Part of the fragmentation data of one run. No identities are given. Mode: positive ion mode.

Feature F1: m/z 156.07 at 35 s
[95.919,7]; [96.877,4]; [109.937,20]; [111.084,6]; [113.068,3]; [113.937,100]; [127.932,20]; [137.988,60]; [139.095,11]

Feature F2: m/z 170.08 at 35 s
[97.989,3]; [109.962,25]; [110.976,17]; [123.958,8]; [125.955,6]; [127.959,85]; [138.037,4]; [142.027,12]; [142.964,4]; [152.010,100]; [153.033,8]

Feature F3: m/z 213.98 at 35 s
[85.950,9]; [127.951,36]; [154.050,24]; [157.996,57]; [159.052,10]; [168.032,25]; [172.118,19]; [172.918,54]; [177.213,14]; [181.997,15]; [185.036,13]; [186.078,17]; [195.039,42]; [195.990,100]

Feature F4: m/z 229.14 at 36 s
[128.919,18]; [146.911,24]; [170.109,6]; [183.040,7]; [185.012,3]; [186.902,7]; [187.813,11]; [193.190,8]; [201.025,7]; [211.062,100]; [212.045,5]

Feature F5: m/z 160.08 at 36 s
[83.964,8]; [88.067,10]; [97.958,21]; [99.985,10]; [114.013,25]; [115.979,26]; [117.934,20]; [118.973,14]; [124.162,18]; [127.897,36]; [130.004,9]; [132.038,20]; [141.968,100]; [143.080,21]

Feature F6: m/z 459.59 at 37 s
[188.071,22]; [240.269,32]; [287.200,14]; [321.039,14]; [331.382,31]; [339.028,16]; [353.290,14]; [377.957,21]; [396.259,49]; [402.912,20]; [412.877,53]; [417.979,41]; [423.047,43]; [440.944,100]

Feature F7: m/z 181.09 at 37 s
[97.003,7]; [120.928,18]; [122.993,11]; [124.947,14]; [134.993,49]; [136.035,18]; [136.981,10]; [138.138,9]; [138.981,48]; [139.907,26]; [145.075,8]; [153.050,30]; [163.075,100]; [163.978,39]

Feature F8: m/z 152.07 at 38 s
[82.894,31]; [96.054,6]; [107.956,5]; [108.965,4]; [109.906,100]; [110.885,28]; [111.945,6]; [124.004,26]; [124.999,8]; [130.918,6]; [133.970,39]; [135.113,11]

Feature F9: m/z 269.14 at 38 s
[209.058,17]; [210.149,9]; [211.023,6]; [223.173,17]; [225.055,8]; [226.923,6]; [227.890,7]; [233.057,15]; [237.212,9]; [240.962,15]; [251.064,100]; [252.059,8]; [253.110,4]; [254.296,4]

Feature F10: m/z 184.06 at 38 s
[101.987,5]; [109.932,4]; [113.937,3]; [123.959,26]; [124.950,7]; [128.089,4]; [138.066,14]; [138.881,5]; [140.017,6]; [141.987,100]; [152.055,15]; [156.016,15]; [165.966,58]; [167.063,8]

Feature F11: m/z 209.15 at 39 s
[121.133,9]; [123.091,7]; [149.105,15]; [150.127,7]; [153.067,9]; [162.980,29]; [165.017,10]; [167.052,41]; [167.905,11]; [173.086,7]; [177.107,9]; [181.134,39]; [191.040,100]; [192.073,16]

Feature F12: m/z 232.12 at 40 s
[125.998,22]; [162.117,13]; [168.076,48]; [181.994,13]; [186.091,25]; [190.135,44]; [191.018,18]; [196.064,13]; [200.095,49]; [201.084,11]; [202.125,10]; [204.182,53]; [214.103,100]; [215.142,26]

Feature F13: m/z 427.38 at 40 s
[128.948,10]; [269.130,100]; [280.111,5]; [286.935,38]; [297.101,8]; [329.154,6]; [348.217,8]; [357.921,6]; [383.372,10]; [385.923,13]; [400.417,4]; [408.893,10]; [409.429,7]; [410.135,6]

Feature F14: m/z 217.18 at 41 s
[127.094,11]; [154.992,20]; [157.071,22]; [161.042,10]; [171.038,25]; [173.100,33]; [174.941,33]; [176.198,17]; [180.934,12]; [185.168,11]; [189.068,34]; [190.037,12]; [199.052,100]; [200.064,15]

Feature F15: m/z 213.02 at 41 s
[135.063,7]; [153.147,8]; [166.962,22]; [169.130,15]; [170.025,7]; [171.079,7]; [171.841,7]; [177.076,21]; [181.075,7]; [184.235,8]; [185.026,8]; [194.115,15]; [195.047,100]; [196.218,8]

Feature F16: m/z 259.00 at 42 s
[173.112,8]; [198.049,10]; [199.084,19]; [201.050,9]; [213.126,15]; [215.124,8]; [216.869,25]; [217.898,100]; [228.845,14]; [230.232,9]; [231.147,22]; [232.092,7]; [240.122,19]; [241.064,94]

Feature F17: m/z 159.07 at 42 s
[83.089,5]; [96.857,54]; [98.858,10]; [101.940,7]; [102.975,6]; [112.869,23]; [114.075,9]; [114.882,9]; [116.976,5]; [117.926,8]; [126.956,15]; [131.041,8]; [140.963,100]; [142.036,9]

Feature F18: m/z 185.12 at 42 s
[83.095,4]; [96.911,4]; [121.067,5]; [123.080,4]; [124.992,6]; [139.028,8]; [140.926,14]; [141.832,5]; [143.099,8]; [144.001,13]; [149.023,35]; [153.022,6]; [166.982,100]; [168.081,13]

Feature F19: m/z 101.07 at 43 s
[58.021,5]; [58.912,33]; [59.901,100]; [71.983,4]; [72.995,10]; [73.949,7]; [82.887,78]; [83.980,11]

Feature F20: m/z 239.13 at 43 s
[133.084,4]; [141.087,4]; [153.192,4]; [163.036,4]; [179.134,9]; [193.077,19]; [194.056,5]; [194.931,6]; [196.994,19]; [197.855,8]; [207.138,13]; [211.061,8]; [220.981,100]; [222.040,16]

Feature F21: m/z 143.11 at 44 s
[82.928,10]; [96.998,25]; [98.052,3]; [98.899,4]; [100.946,4]; [101.893,15]; [107.010,3]; [110.965,15]; [114.923,10]; [124.925,100]

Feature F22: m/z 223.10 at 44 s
[163.118,27]; [165.024,12]; [177.021,57]; [178.068,14]; [179.049,12]; [180.997,26]; [181.926,8]; [187.061,10]; [191.014,16]; [195.003,30]; [204.080,17]; [204.995,100]; [205.975,13]; [207.116,19]

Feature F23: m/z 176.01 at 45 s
[88.963,8]; [100.894,6]; [104.067,6]; [116.041,6]; [117.913,15]; [130.019,25]; [130.983,8]; [132.149,12]; [133.974,28]; [147.949,48]; [157.040,13]; [158.046,100]; [159.023,43]; [161.040,5]

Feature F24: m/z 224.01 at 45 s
[121.086,22]; [164.965,89]; [177.030,30]; [178.096,47]; [178.974,17]; [181.110,17]; [182.072,23]; [182.934,100]; [194.994,35]; [196.183,28]; [200.946,14]; [205.086,53]; [205.966,92]; [206.987,19]

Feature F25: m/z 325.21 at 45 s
[268.118,21]; [269.086,100]; [307.092,17]

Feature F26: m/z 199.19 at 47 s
[81.036,6]; [110.918,7]; [114.069,5]; [122.963,5]; [124.935,6]; [138.975,7]; [153.047,8]; [155.027,6]; [156.970,7]; [157.987,38]; [163.145,35]; [171.074,6]; [181.044,100]; [182.092,9]

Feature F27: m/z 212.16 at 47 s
[126.072,12]; [139.098,6]; [151.934,12]; [156.038,6]; [166.015,17]; [167.007,8]; [168.163,9]; [170.077,44]; [170.936,25]; [179.967,9]; [182.126,8]; [184.021,25]; [194.003,100]; [194.892,18]

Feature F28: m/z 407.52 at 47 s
[174.908,9]; [184.945,8]; [202.123,12]; [223.111,10]; [275.123,6]; [331.194,9]; [333.331,9]; [345.382,17]; [347.250,12]; [361.978,9]; [362.941,11]; [385.163,34]; [389.345,100]; [390.336,51]

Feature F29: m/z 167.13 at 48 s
[97.084,3]; [106.997,5]; [110.959,100]; [121.066,18]; [123.084,7]; [124.958,79]; [125.910,70]; [139.002,24]; [139.979,25]; [148.995,53]; [149.962,23]

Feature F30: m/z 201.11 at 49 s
[110.901,14]; [128.937,46]; [141.037,10]; [147.185,5]; [154.856,7]; [155.971,10]; [159.074,11]; [159.920,34]; [165.038,4]; [169.061,5]; [173.008,14]; [182.987,100]; [184.122,7]

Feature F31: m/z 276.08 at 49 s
[149.909,12]; [215.097,10]; [216.152,15]; [217.149,17]; [220.015,11]; [230.112,29]; [232.227,9]; [234.048,22]; [234.978,25]; [248.192,36]; [257.005,11]; [258.113,100]; [259.214,16]; [261.019,11]

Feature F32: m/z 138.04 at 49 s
[68.906,9]; [81.976,8]; [95.941,100]; [96.986,15]; [97.941,4]; [109.966,21]; [110.955,17]; [119.983,27]; [120.993,7]; [123.058,3]

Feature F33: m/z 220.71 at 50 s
[135.888,7]; [160.957,12]; [162.913,7]; [165.084,11]; [174.064,8]; [175.032,31]; [176.045,10]; [176.964,14]; [178.128,29]; [178.994,19]; [192.070,18]; [193.115,30]; [201.954,42]; [203.032,100]

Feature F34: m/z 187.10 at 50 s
[58.953,4]; [112.919,4]; [114.858,24]; [126.920,13]; [127.971,5]; [140.973,18]; [142.949,22]; [145.026,16]; [145.871,57]; [151.076,6]; [155.018,14]; [158.956,19]; [169.048,100]; [170.052,5]

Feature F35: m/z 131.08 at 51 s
[84.882,87]; [85.894,11]; [87.018,15]; [87.880,16]; [88.937,3]; [101.012,7]; [103.113,8]; [109.872,9]; [112.917,100]; [113.948,76]

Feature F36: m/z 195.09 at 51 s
[88.915,7]; [125.042,11]; [133.022,10]; [134.943,12]; [138.071,23]; [148.973,24]; [149.987,9]; [150.938,12]; [152.920,29]; [153.947,15]; [163.109,11]; [167.011,34]; [176.976,100]; [177.935,17]

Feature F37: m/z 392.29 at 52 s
[149.036,100]; [149.923,15]; [167.885,15]; [202.000,9]; [261.154,6]; [279.029,29]; [280.186,20]; [307.852,17]; [333.908,6]; [346.156,9]; [354.046,9]; [373.718,15]; [374.238,22]; [375.179,6]

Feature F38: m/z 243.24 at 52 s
[147.051,6]; [183.114,17]; [185.161,9]; [197.018,13]; [198.184,73]; [199.055,6]; [201.090,13]; [201.932,12]; [207.098,14]; [211.127,11]; [215.135,24]; [216.075,6]; [225.002,100]; [225.978,11]

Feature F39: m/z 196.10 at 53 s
[110.144,7]; [135.161,8]; [135.982,13]; [137.023,13]; [140.059,9]; [149.957,31]; [151.041,12]; [153.947,52]; [154.881,60]; [160.994,17]; [164.077,12]; [168.108,31]; [178.046,100]; [178.985,42]

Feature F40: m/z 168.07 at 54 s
[98.015,5]; [107.961,4]; [109.103,3]; [112.034,7]; [121.944,3]; [124.056,5]; [124.917,4]; [125.904,100]; [126.880,3]; [137.958,12]; [139.995,13]; [149.971,48]; [151.023,9]

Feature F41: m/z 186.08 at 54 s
[97.930,4]; [125.984,23]; [126.937,5]; [137.926,6]; [139.949,8]; [142.007,13]; [143.984,24]; [150.007,4]; [154.147,3]; [158.176,6]; [168.031,100]; [169.021,8]

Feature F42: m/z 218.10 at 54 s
[125.981,19]; [138.005,14]; [145.878,6]; [162.175,8]; [167.998,100]; [172.011,6]; [174.100,5]; [175.059,9]; [176.008,21]; [176.946,37]; [186.010,66]; [190.041,26]; [200.007,66]; [200.870,20]

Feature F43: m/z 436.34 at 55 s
[195.038,3]; [248.203,4]; [267.074,5]; [322.037,4]; [362.834,3]; [374.906,5]; [390.331,5]; [391.048,100]; [397.490,3]; [417.483,13]; [418.039,19]; [418.930,20]

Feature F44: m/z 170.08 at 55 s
[110.100,18]; [110.997,9]; [123.984,14]; [124.982,5]; [126.031,8]; [127.013,4]; [127.954,72]; [142.050,12]; [151.952,100]; [153.056,16]

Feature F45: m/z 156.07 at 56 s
[85.988,4]; [95.924,13]; [97.069,4]; [97.999,4]; [109.923,22]; [110.975,7]; [113.054,5]; [113.945,100]; [124.089,3]; [127.986,26]; [137.960,71]; [138.928,12]

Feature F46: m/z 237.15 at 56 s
[134.960,7]; [136.901,6]; [167.159,8]; [173.181,5]; [177.074,15]; [191.055,30]; [194.993,15]; [195.991,12]; [205.031,6]; [207.027,5]; [209.137,42]; [209.962,5]; [218.984,100]; [220.246,8]

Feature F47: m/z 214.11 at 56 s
[127.940,57]; [140.037,14]; [154.043,24]; [154.954,18]; [157.864,56]; [168.059,29]; [170.029,11]; [172.091,26]; [173.007,72]; [183.976,11]; [186.138,20]; [195.985,100]; [197.096,16]; [214.112,31]

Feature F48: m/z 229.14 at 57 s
[128.958,16]; [146.975,23]; [170.009,5]; [186.968,9]; [188.043,6]; [193.044,16]; [197.108,5]; [201.114,9]; [210.976,100]; [212.082,5]

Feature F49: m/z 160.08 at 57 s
[95.950,4]; [98.028,9]; [98.984,7]; [100.139,14]; [111.969,4]; [114.054,12]; [114.989,8]; [116.078,7]; [116.924,6]; [118.083,24]; [118.851,10]; [127.975,27]; [141.971,100]; [142.871,20]

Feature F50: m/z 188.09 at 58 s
[113.914,7]; [125.909,45]; [128.013,12]; [128.851,7]; [132.085,10]; [141.965,37]; [143.992,12]; [145.964,30]; [146.979,11]; [151.971,13]; [156.010,12]; [159.996,10]; [169.918,100]; [171.026,51]

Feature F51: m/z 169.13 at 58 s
[99.007,10]; [109.034,24]; [111.015,23]; [113.136,4]; [123.006,22]; [125.049,12]; [125.896,10]; [126.971,42]; [128.119,4]; [132.985,12]; [136.941,4]; [140.995,17]; [150.999,100]; [151.926,15]

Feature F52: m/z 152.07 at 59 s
[82.934,19]; [95.956,4]; [98.079,5]; [105.986,5]; [109.021,12]; [109.902,100]; [110.939,21]; [111.942,6]; [123.983,36]; [124.941,11]; [134.088,37]; [135.014,13]

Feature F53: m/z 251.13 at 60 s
[177.021,4]; [178.086,4]; [191.143,9]; [195.039,5]; [205.176,7]; [209.098,10]; [215.055,6]; [219.166,6]; [223.122,12]; [224.129,4]; [232.040,6]; [233.060,100]; [234.111,5]; [251.128,8]

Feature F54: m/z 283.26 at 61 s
[95.117,4]; [134.846,4]; [201.862,4]; [213.258,5]; [223.106,4]; [224.244,5]; [233.221,4]; [237.129,11]; [241.105,9]; [242.164,4]; [247.062,19]; [251.116,6]; [265.127,100]; [266.135,11]

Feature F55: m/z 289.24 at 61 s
[189.155,7]; [203.041,14]; [227.126,10]; [229.212,15]; [231.125,10]; [232.922,20]; [243.138,21]; [244.197,8]; [245.142,16]; [247.209,13]; [257.064,8]; [261.311,21]; [271.001,100]; [272.128,25]

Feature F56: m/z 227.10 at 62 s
[134.917,5]; [139.029,7]; [154.877,11]; [167.079,13]; [168.123,14]; [171.127,6]; [181.083,12]; [182.998,8]; [184.212,5]; [185.070,14]; [185.865,12]; [191.159,8]; [199.085,14]; [209.043,100]

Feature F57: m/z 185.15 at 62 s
[70.895,4]; [80.990,3]; [106.912,4]; [111.056,6]; [125.040,6]; [139.029,10]; [143.073,7]; [143.939,6]; [149.036,36]; [153.065,6]; [157.091,8]; [166.985,100]; [168.126,10]

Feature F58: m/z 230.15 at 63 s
[138.060,5]; [146.038,5]; [152.015,5]; [170.186,8]; [183.940,7]; [187.093,9]; [188.189,14]; [188.863,7]; [194.200,10]; [198.078,10]; [202.141,44]; [203.026,4]; [212.028,100]; [212.988,29]

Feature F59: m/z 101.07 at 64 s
[58.004,4]; [58.892,41]; [72.906,12]; [74.073,13]; [82.899,100]; [83.865,13]

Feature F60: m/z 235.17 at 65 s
[162.971,6]; [175.128,14]; [176.066,5]; [179.024,74]; [189.067,21]; [190.926,14]; [192.933,34]; [194.064,28]; [203.154,6]; [207.175,20]; [211.868,8]; [216.976,100]; [218.090,13]; [224.959,6]

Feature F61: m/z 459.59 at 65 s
[234.982,17]; [347.064,16]; [355.277,10]; [363.175,7]; [413.097,25]; [414.100,9]; [415.167,10]; [416.953,24]; [417.686,7]; [426.897,12]; [430.753,7]; [435.029,11]; [441.029,100]; [441.828,23]

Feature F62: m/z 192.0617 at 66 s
[118.886,8]; [132.100,4]; [147.882,5]; [149.035,4]; [149.895,19]; [150.942,100]; [155.972,24]; [163.972,20]; [165.090,6]; [168.789,5]; [174.065,16]; [175.090,4]; [180.074,10]

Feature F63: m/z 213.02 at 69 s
[128.009,6]; [154.994,6]; [157.018,7]; [166.206,5]; [166.864,100]; [168.885,29]; [170.078,4]; [171.061,8]; [171.928,30]; [177.107,7]; [184.859,26]; [192.138,7]; [194.238,8]; [195.029,44]

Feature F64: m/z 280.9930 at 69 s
[234.064,4]; [235.001,12]; [237.001,9]; [238.937,12]; [239.839,100]; [252.237,4]; [252.965,7]; [256.964,3]; [257.826,5]; [260.210,3]; [262.070,10]; [263.151,19]; [268.705,3]; [271.722,4]

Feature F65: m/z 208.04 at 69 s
[148.154,7]; [149.187,6]; [152.155,6]; [162.001,13]; [162.937,6]; [163.989,38]; [166.054,14]; [166.913,75]; [175.993,6]; [180.084,27]; [180.899,7]; [184.921,18]; [189.951,100]; [191.062,12]

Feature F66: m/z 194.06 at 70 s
[151.977,11]; [152.896,100]; [165.919,6]; [170.895,5]; [176.001,17]; [177.119,4]

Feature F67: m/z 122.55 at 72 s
[79.003,5]; [81.884,100]; [94.944,4]; [100.059,5]; [101.974,74]; [103.970,100]; [105.093,5]; [111.047,34]; [112.920,9]

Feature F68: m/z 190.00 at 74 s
[106.004,8]; [143.989,47]; [145.961,12]; [148.003,40]; [148.933,100]; [160.143,9]; [161.086,13]; [162.043,40]; [167.088,13]; [170.974,11]; [172.004,75]; [172.983,28]; [174.948,7]; [177.976,31]

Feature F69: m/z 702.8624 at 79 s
[362.733,3]; [430.755,43]; [498.698,12]; [566.660,100]; [634.587,38]

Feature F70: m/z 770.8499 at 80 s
[362.849,4]; [430.778,12]; [498.706,29]; [566.743,27]; [634.611,100]; [702.620,81]

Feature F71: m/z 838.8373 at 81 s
[430.773,8]; [566.678,24]; [634.656,17]; [702.619,100]; [770.545,38]

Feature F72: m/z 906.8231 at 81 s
[430.778,6]; [498.689,8]; [566.698,9]; [634.578,37]; [702.570,45]; [770.552,100]; [838.514,45]; [872.588,5]

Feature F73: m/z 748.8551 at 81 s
[430.717,5]; [476.743,10]; [544.671,13]; [612.636,100]; [680.607,44]

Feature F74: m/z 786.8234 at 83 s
[446.728,13]; [566.678,5]; [582.584,24]; [634.627,7]; [650.593,100]; [702.547,10]; [718.505,58]

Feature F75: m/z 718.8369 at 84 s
[378.682,4]; [430.741,3]; [446.670,48]; [514.660,13]; [566.539,6]; [582.642,100]; [634.678,5]; [650.565,35]

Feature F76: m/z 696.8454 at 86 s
[424.718,26]; [492.744,19]; [560.574,100]; [561.105,3]; [628.643,62]; [650.052,5]; [651.085,4]

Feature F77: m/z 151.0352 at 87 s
[109.890,100]; [127.880,6]; [132.007,21]; [132.970,5]

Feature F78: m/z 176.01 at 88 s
[88.961,4]; [104.019,4]; [107.966,6]; [115.989,11]; [129.904,11]; [131.986,48]; [139.933,8]; [144.041,5]; [146.014,7]; [147.988,10]; [154.927,6]; [157.973,100]; [159.074,24]; [166.865,18]

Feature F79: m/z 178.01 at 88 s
[83.955,6]; [88.047,13]; [118.046,11]; [131.930,41]; [135.138,5]; [135.971,16]; [137.033,6]; [142.108,6]; [147.147,7]; [149.952,17]; [151.158,9]; [158.047,47]; [159.993,100]; [168.916,23]

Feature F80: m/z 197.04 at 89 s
[124.948,16]; [135.081,10]; [137.040,15]; [150.904,90]; [152.136,11]; [155.025,42]; [155.869,17]; [161.072,20]; [169.075,13]; [176.031,27]; [177.975,22]; [178.976,100]; [180.072,12]; [197.037,15]

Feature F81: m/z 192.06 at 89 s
[117.990,19]; [131.999,6]; [141.963,4]; [145.993,5]; [146.934,5]; [150.026,6]; [150.857,6]; [156.173,4]; [157.060,3]; [164.058,8]; [174.027,100]; [174.973,5]; [182.986,26]

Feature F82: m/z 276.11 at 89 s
[192.865,6]; [214.220,9]; [215.899,12]; [230.148,18]; [232.121,8]; [232.925,6]; [235.006,35]; [239.978,25]; [241.124,8]; [246.127,9]; [258.058,100]; [259.071,19]; [266.764,51]; [267.702,13]

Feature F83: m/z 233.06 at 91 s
[96.863,7]; [142.909,30]; [173.184,8]; [174.841,7]; [187.080,12]; [189.123,10]; [191.041,13]; [192.057,6]; [196.970,7]; [205.080,14]; [212.012,10]; [215.043,100]; [216.049,17]; [218.198,6]

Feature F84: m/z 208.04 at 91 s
[148.064,4]; [162.114,7]; [163.942,6]; [165.017,5]; [165.971,11]; [166.882,100]; [172.044,5]; [179.109,4]; [180.028,15]; [184.945,19]; [186.202,7]; [190.069,70]; [191.195,5]; [198.862,43]

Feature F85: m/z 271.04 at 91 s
[203.074,9]; [210.936,8]; [211.969,5]; [224.903,100]; [226.869,11]; [229.095,4]; [230.016,5]; [234.995,6]; [239.116,6]; [241.146,4]; [252.059,4]; [252.995,47]; [254.115,13]; [262.126,13]

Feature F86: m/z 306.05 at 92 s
[173.068,31]; [215.031,23]; [231.099,15]; [245.171,33]; [259.993,17]; [262.072,12]; [263.114,21]; [264.951,33]; [270.262,16]; [287.061,100]; [288.097,100]; [289.055,30]; [296.077,21]; [297.093,18]

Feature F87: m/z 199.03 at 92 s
[80.895,19]; [82.910,24]; [92.927,15]; [94.930,17]; [96.966,38]; [107.102,19]; [110.927,13]; [121.041,18]; [157.956,100]; [163.038,19]; [168.833,15]; [170.969,15]; [181.064,61]; [190.069,46]

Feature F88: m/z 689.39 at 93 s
[347.228,22]; [365.171,25]; [509.208,54]; [526.990,100]; [528.244,13]; [569.085,21]; [598.992,24]; [629.123,79]; [630.129,22]; [643.135,19]; [670.617,71]; [671.235,87]; [671.991,50]; [680.185,24]

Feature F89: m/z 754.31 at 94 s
[500.514,17]; [643.684,32]; [656.305,18]; [658.210,18]; [664.158,21]; [688.698,25]; [698.294,19]; [707.927,25]; [714.681,21]; [727.150,19]; [732.084,18]; [736.122,100]; [737.177,51]; [745.545,36]

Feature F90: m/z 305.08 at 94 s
[155.027,4]; [172.916,44]; [214.976,28]; [243.008,4]; [245.142,23]; [259.021,7]; [268.975,6]; [270.050,4]; [275.139,4]; [286.155,11]; [287.016,100]; [287.958,8]; [295.862,24]; [296.677,7]

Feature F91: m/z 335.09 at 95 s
[172.944,15]; [184.996,8]; [202.968,47]; [245.012,52]; [259.829,5]; [275.018,21]; [289.159,5]; [299.112,4]; [304.887,4]; [316.235,3]; [317.108,100]; [318.109,13]; [325.653,7]; [326.399,19]

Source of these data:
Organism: Spheciospongia vesparium
Acquired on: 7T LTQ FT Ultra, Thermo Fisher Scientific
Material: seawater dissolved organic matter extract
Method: reverse phase LC, positive ESI, FT-ICR
Setting: near-shore hard bottom reef
Treatment: inhalant reef water
Project: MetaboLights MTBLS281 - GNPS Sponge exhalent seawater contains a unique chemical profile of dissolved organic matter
